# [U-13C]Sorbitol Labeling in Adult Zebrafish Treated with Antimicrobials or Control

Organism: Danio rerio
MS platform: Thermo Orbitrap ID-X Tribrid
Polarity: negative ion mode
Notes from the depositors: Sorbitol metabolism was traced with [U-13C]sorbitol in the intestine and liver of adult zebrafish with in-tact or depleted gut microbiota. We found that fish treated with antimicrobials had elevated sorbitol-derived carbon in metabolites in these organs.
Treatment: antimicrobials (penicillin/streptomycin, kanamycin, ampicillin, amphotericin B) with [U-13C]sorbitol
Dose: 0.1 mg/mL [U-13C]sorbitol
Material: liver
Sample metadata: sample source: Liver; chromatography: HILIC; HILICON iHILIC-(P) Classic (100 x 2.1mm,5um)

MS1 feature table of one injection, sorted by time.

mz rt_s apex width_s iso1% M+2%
147.948 848 2.9e3 11 - -
83.026 848 2.8e3 4 - -
125.900 848 3.7e4 5 - -
87.009 848 5.7e3 17 - -
174.952 849 3.0e4 6 - -
68.996 849 2.8e4 5 - -
121.031 849 4.0e3 19 - -
101.025 849 3.7e3 4 - -
88.041 850 3.3e3 7 - -
128.036 851 2.6e3 5 - -
113.000 851 3.4e3 10 - -
116.072 851 3.3e3 7 - -
94.981 853 2.5e4 2 - -
99.007 853 4.5e3 2 - -
125.900 854 3.1e4 4 - -
127.897 854 5.9e3 69 - -
117.020 854 4.2e3 6 - -
156.950 854 7.0e3 27 - -
174.968 854 5.0e3 4 - -
272.927 854 3.8e3 6 - -
134.866 854 3.5e3 3 - -
173.424 855 3.0e3 7 - -
120.038 856 9.7e3 5 - -
442.017 856 4.2e3 8 - -
82.041 856 3.0e3 15 - -
278.943 857 4.2e3 14 - -
141.014 858 5.7e3 4 - -
78.959 859 5.3e4 15 - -
157.124 859 3.6e3 13 - -
175.031 859 2.7e3 15 - -
243.012 859 3.2e3 11 - -
174.884 860 3.0e3 14 - -
125.900 861 3.1e4 5 - -
141.014 861 4.5e3 6 - -
156.942 861 3.4e3 5 - -
99.007 862 4.7e3 2 - -
283.266 862 3.7e3 9 - -
270.104 863 3.0e3 18 - -
174.991 863 2.8e3 19 - -
243.012 864 3.0e3 5 - -
125.900 865 3.0e4 4 - -
118.993 865 8.8e3 8 - -
156.949 865 6.6e3 14 - -
120.038 866 9.5e3 5 - -
103.041 866 5.9e3 7 - -
78.959 866 9.8e3 11 - -
174.951 867 1.0e4 2 - -
101.025 867 4.5e3 4 - -
125.900 868 2.6e4 2 - -
174.952 868 2.1e4 2 - -
120.039 868 8.1e3 3 - -
141.014 868 3.4e3 4 - -
111.009 868 1.5e4 9 - -
191.025 869 4.1e3 11 - -
191.026 869 4.3e3 3 - -
78.959 871 4.8e4 3 - -
112.052 872 5.0e3 5 - -
243.011 872 3.6e3 2 - -
78.959 873 5.0e4 17 - -
125.900 873 3.3e4 7 - -
174.976 874 2.7e3 5 - -
96.970 876 3.0e4 43 - -
272.926 876 4.5e3 5 - -
248.975 876 3.1e3 46 - -
482.962 877 6.6e3 10 19 -
201.027 877 5.9e3 10 - -
174.972 877 2.8e3 16 - -
151.043 877 3.2e3 15 - -
125.900 878 3.6e4 2 - -
174.952 878 2.2e4 8 - -
83.025 879 1.8e4 37 - -
99.007 879 5.2e3 2 - -
141.014 879 4.5e3 7 - -
75.009 879 4.1e3 7 - -
121.031 879 3.3e3 10 - -
76.970 879 3.1e3 7 - -
256.949 880 4.4e3 44 - -
134.866 880 3.4e3 16 - -
174.967 880 4.1e3 10 - -
128.036 880 2.8e3 6 - -
157.124 881 2.9e3 8 - -
180.031 882 3.3e3 6 - -
120.039 883 1.2e4 2 - -
112.052 883 4.1e3 4 - -
78.959 883 3.5e4 2 - -
174.991 883 2.7e3 21 - -
201.027 884 3.5e3 4 - -
173.423 885 3.0e3 29 - -
141.014 886 5.5e3 4 - -
99.007 886 4.9e3 2 - -
156.942 886 3.0e3 4 - -
120.038 888 1.5e4 7 - -
121.031 888 5.2e3 13 - -
174.968 888 4.7e3 12 - -
130.087 889 1.7e4 48 - -
176.935 889 4.7e3 59 - -
75.009 889 4.3e3 6 - -
174.951 890 1.1e4 11 - -
174.965 890 6.8e3 23 - -
99.007 890 4.5e3 3 - -
125.900 891 3.8e4 7 - -
112.988 891 8.1e3 11 - -
278.943 891 4.4e3 5 - -
103.041 891 7.2e3 2 11 -
156.992 891 4.4e3 7 - -
127.016 891 2.9e3 8 - -
125.900 892 4.1e4 6 - -
112.052 892 5.4e3 15 - -
145.098 893 3.4e4 13 - -
87.009 893 5.0e3 6 - -
119.032 893 3.0e3 3 - -
147.030 893 2.7e3 4 - -
78.959 894 3.5e4 3 - -
134.866 894 3.3e3 10 - -
120.038 894 1.4e4 5 13 -
118.993 894 9.8e3 4 - -
117.020 894 4.4e3 7 - -
174.969 894 3.0e3 5 - -
248.975 895 3.6e3 16 - -
78.959 897 4.1e4 9 - -
272.926 897 3.2e3 5 - -
120.038 898 1.5e4 2 - -
99.008 899 3.5e3 6 - -
174.964 901 1.2e4 8 - -
121.032 902 2.7e3 9 - -
125.900 903 3.1e4 3 - -
113.989 904 2.9e3 10 - -
78.959 904 5.1e3 5 - -
78.959 905 4.0e4 10 - -
117.020 906 5.5e3 4 - -
202.026 906 3.0e3 51 - -
99.020 906 2.7e3 4 - -
75.009 906 5.1e3 4 - -
87.009 907 4.2e3 15 - -
106.041 907 3.1e3 5 - -
115.041 908 4.2e3 10 - -
174.952 909 1.9e4 6 - -
121.031 909 5.5e3 7 10 -
141.014 909 3.7e3 3 - -
128.011 909 2.8e3 2 - -
78.959 910 3.9e4 13 - -
82.041 910 4.5e3 13 - -
76.970 910 2.9e3 12 - -
106.041 910 4.7e3 5 - -
127.015 910 3.4e3 3 - -
125.900 911 3.6e4 8 - -
191.020 911 2.5e4 10 6 -
173.104 911 9.1e3 15 - -
117.020 912 6.3e3 4 - -
174.969 912 3.4e3 8 - -
156.950 912 5.6e3 45 - -
125.900 914 3.4e4 4 - -
174.962 914 2.4e4 18 - -
99.007 915 5.2e3 5 - -
121.031 915 4.8e3 5 - -
174.948 915 3.8e3 21 - -
173.424 915 3.1e3 24 - -
248.975 915 3.2e3 9 - -
174.947 915 3.1e3 6 - -
88.004 916 3.4e3 3 - -
174.992 916 2.9e3 4 - -
120.038 917 1.2e4 2 15 -
89.026 917 2.7e3 10 - -
338.989 917 2.9e4 9 4 -
88.041 917 4.6e3 7 - -
201.027 918 4.6e3 7 - -
147.030 918 3.6e3 5 - -
141.013 918 3.4e3 7 - -
121.032 918 3.6e3 2 - -
124.041 920 3.3e3 15 - -
127.016 920 3.1e3 10 - -
141.013 920 2.9e3 5 - -
117.020 920 2.7e3 5 - -
75.009 920 4.8e3 5 - -
157.124 921 3.1e3 4 - -
99.008 922 3.0e3 2 - -
111.020 923 3.1e3 12 - -
112.052 923 5.1e3 5 - -
78.959 926 6.1e3 7 - -
128.036 927 3.4e3 5 - -
174.991 927 3.2e3 17 - -
141.020 927 1.0e4 34 10 -
270.103 927 3.4e3 16 - -
96.960 927 3.1e3 27 - -
120.038 928 1.3e4 4 - -
121.031 930 4.2e3 6 - -
117.020 931 5.7e3 7 - -
99.008 931 4.0e3 4 - -
125.900 932 4.2e4 20 - -
131.036 932 2.9e3 7 - -
78.959 933 3.5e4 7 - -
115.041 933 3.1e3 5 - -
111.021 933 2.8e3 4 - -
121.031 935 5.8e3 7 - -
174.991 935 3.4e3 14 - -
141.013 936 3.5e3 5 - -
99.007 937 3.1e3 2 - -
156.991 937 1.4e4 50 - -
256.948 937 4.1e3 5 - -
202.026 937 2.7e3 57 - -
117.020 938 4.9e3 3 - -
78.959 939 3.9e4 7 - -
174.952 939 1.8e4 4 - -
141.013 939 3.3e3 6 - -
73.029 940 2.4e4 24 - -
256.902 940 5.5e3 48 - -
157.124 940 4.5e3 6 - -
106.041 941 2.6e3 24 - -
173.423 941 3.1e3 21 - -
129.056 941 3.1e3 5 - -
98.025 942 2.8e3 13 - -
120.038 944 1.4e4 5 - -
68.996 944 3.9e4 5 - -
521.984 945 4.9e3 10 - -
78.959 946 4.9e4 6 - -
88.041 946 3.9e3 4 - -
442.017 946 3.4e3 11 - -
121.031 946 5.8e3 10 - -
256.949 946 2.7e3 5 - -
99.007 947 3.6e3 4 - -
78.959 947 4.9e4 4 - -
570.849 948 5.3e3 235 - -
201.027 949 4.8e3 13 - -
121.031 949 4.7e3 8 - -
243.011 949 4.1e3 9 - -
125.900 950 3.7e4 10 - -
78.959 950 3.8e4 4 - -
174.952 950 1.6e4 2 - -
147.030 950 3.6e3 25 - -
87.009 951 1.2e4 19 - -
256.961 951 5.4e3 5 - -
115.041 951 3.8e3 3 - -
117.020 952 4.2e3 11 - -
88.004 952 3.3e3 5 - -
256.949 952 2.7e3 7 - -
88.041 953 4.3e3 3 - -
92.025 954 2.7e3 15 - -
174.966 955 4.9e3 3 - -
174.950 955 6.6e3 8 - -
125.900 956 3.4e4 4 - -
248.975 956 2.8e3 8 - -
78.959 957 3.6e4 7 - -
121.031 957 4.9e3 8 - -
94.981 958 4.1e4 5 - -
82.041 958 3.6e3 10 - -
128.036 958 3.0e3 4 - -
151.043 958 2.8e3 11 - -
176.936 958 2.7e3 7 - -
125.900 959 3.8e4 3 - -
141.013 960 4.1e3 3 - -
119.037 961 9.7e3 11 - -
256.904 961 2.8e3 10 - -
114.936 961 4.2e4 30 - -
118.993 961 1.6e4 38 - -
96.970 963 8.7e3 4 - -
94.981 963 4.1e4 4 - -
78.959 963 3.2e4 8 - -
88.040 963 5.9e3 30 - -
112.052 963 4.4e3 2 - -
125.900 964 4.5e4 8 - -
121.031 964 5.2e3 15 - -
89.026 964 2.7e3 2 - -
99.007 966 4.9e3 4 - -
102.056 966 2.7e3 26 - -
201.027 967 6.3e3 7 - -
174.952 969 1.7e4 5 - -
88.988 969 2.7e3 7 - -
78.959 970 3.2e4 5 - -
141.014 970 3.2e3 4 - -
78.959 972 2.9e4 2 - -
120.038 972 1.7e4 9 - -
68.996 973 4.7e4 7 - -
156.950 973 3.4e3 32 - -
119.037 973 1.1e4 16 - -
147.030 973 2.9e3 4 - -
78.959 975 2.8e4 2 - -
101.025 975 5.2e3 4 - -
121.031 976 6.1e3 20 - -
112.052 976 7.0e3 7 - -
147.030 978 3.3e3 4 - -
173.424 978 3.1e3 10 - -
78.959 979 2.9e4 5 - -
256.949 979 2.9e3 7 - -
176.935 981 3.4e3 8 - -
120.038 981 1.5e4 4 - -
82.041 981 6.3e3 92 - -
88.041 981 3.4e3 2 - -
125.900 982 3.9e4 8 - -
88.004 982 2.7e3 6 - -
101.025 982 9.3e3 5 - -
75.009 982 5.0e3 2 - -
248.975 982 4.0e3 16 - -
125.900 984 3.6e4 7 - -
173.424 984 2.8e3 7 - -
174.946 984 2.7e3 11 - -
120.038 985 1.7e4 10 - -
99.008 985 5.0e3 2 - -
174.952 987 1.6e4 12 - -
112.999 987 9.2e3 18 - -
256.904 988 2.9e3 21 - -
74.025 989 2.8e3 4 - -
121.031 990 6.2e3 16 - -
174.966 990 3.2e3 4 - -
78.959 991 3.0e4 5 - -
156.950 991 4.0e3 28 - -
99.007 992 4.7e3 2 - -
294.916 992 2.6e3 8 - -
120.038 993 1.9e4 12 - -
112.052 993 6.1e3 5 - -
174.985 993 2.7e3 4 - -
88.004 994 3.5e3 7 - -
83.025 995 2.8e4 99 - -
174.951 995 1.3e4 3 - -
78.959 997 2.5e4 5 - -
87.009 997 1.1e4 4 - -
256.949 998 2.9e3 8 - -
101.061 999 3.4e3 7 - -
112.999 999 1.0e4 15 - -
111.020 999 3.5e3 4 - -
135.045 1000 3.4e3 44 - -
173.424 1000 2.8e3 9 - -
103.956 1001 3.2e3 15 - -
88.004 1001 3.3e3 7 - -
125.900 1002 4.4e4 13 - -
99.008 1003 4.4e3 4 - -
151.043 1003 3.6e3 20 - -
147.030 1003 2.9e3 4 - -
248.975 1004 3.8e3 10 - -
94.981 1006 4.4e4 35 - -
78.959 1006 2.7e4 6 - -
101.024 1006 1.5e4 137 - -
147.030 1006 3.9e3 19 - -
125.900 1007 4.0e4 6 - -
134.866 1007 2.8e3 6 - -
174.946 1007 3.5e3 7 - -
120.038 1008 1.8e4 13 - -
88.041 1008 5.0e3 5 - -
173.423 1008 3.0e3 11 - -
83.025 1010 2.9e4 16 - -
174.966 1010 3.4e3 15 - -
109.040 1011 3.7e3 22 - -
127.898 1013 2.7e3 2 - -
109.041 1013 2.7e3 2 - -
115.040 1013 4.7e3 6 - -
174.952 1014 1.3e4 4 - -
112.052 1014 7.2e3 7 7 -
243.011 1014 3.8e3 10 - -
127.015 1016 5.1e3 2 - -
78.959 1016 2.9e4 6 - -
201.027 1016 5.0e3 21 - -
98.025 1016 2.9e3 7 - -
113.000 1017 3.2e3 6 - -
125.900 1018 3.6e4 7 - -
120.038 1018 1.9e4 12 - -
121.031 1018 5.9e3 4 10 -
256.948 1019 2.7e3 10 - -
101.025 1019 2.6e3 5 - -
95.025 1019 2.9e3 27 - -
68.996 1020 4.1e4 5 - -
78.959 1020 2.8e4 2 - -
88.040 1020 6.4e3 37 - -
128.036 1021 3.6e3 5 - -
78.959 1022 2.6e4 4 - -
87.009 1022 1.3e4 7 - -
116.035 1023 3.4e3 45 - -
88.004 1024 3.3e3 7 - -
174.952 1024 1.3e4 5 - -
151.043 1024 3.3e3 18 - -
75.009 1026 1.7e4 70 - -
270.103 1026 3.6e3 3 - -
109.041 1026 2.6e3 6 - -
88.041 1027 4.2e3 8 - -
82.041 1028 3.9e3 2 - -
78.959 1029 2.8e4 8 - -
120.038 1029 1.9e4 10 - -
157.087 1029 3.1e3 21 - -
174.951 1030 1.2e4 2 - -
121.031 1030 6.6e3 8 - -
120.039 1030 4.7e3 5 - -
125.900 1031 4.1e4 13 - -
141.013 1031 2.9e3 5 - -
130.060 1033 2.8e3 7 - -
119.037 1034 1.0e4 11 - -
283.266 1034 3.2e3 5 - -
113.000 1035 3.0e3 4 - -
78.959 1036 2.5e4 4 - -
120.038 1036 1.4e4 4 - -
121.031 1037 6.5e3 12 - -
120.038 1039 1.8e4 8 - -
99.007 1039 6.1e3 4 - -
156.992 1039 2.6e3 4 - -
125.900 1040 3.9e4 7 - -
174.949 1040 3.1e3 13 - -
87.009 1041 3.1e3 5 - -
118.993 1042 1.7e4 20 - -
151.043 1042 3.0e3 6 - -
173.423 1042 3.0e3 10 - -
174.952 1042 1.6e4 8 - -
119.032 1042 2.7e3 5 - -
174.959 1044 3.7e4 112 - -
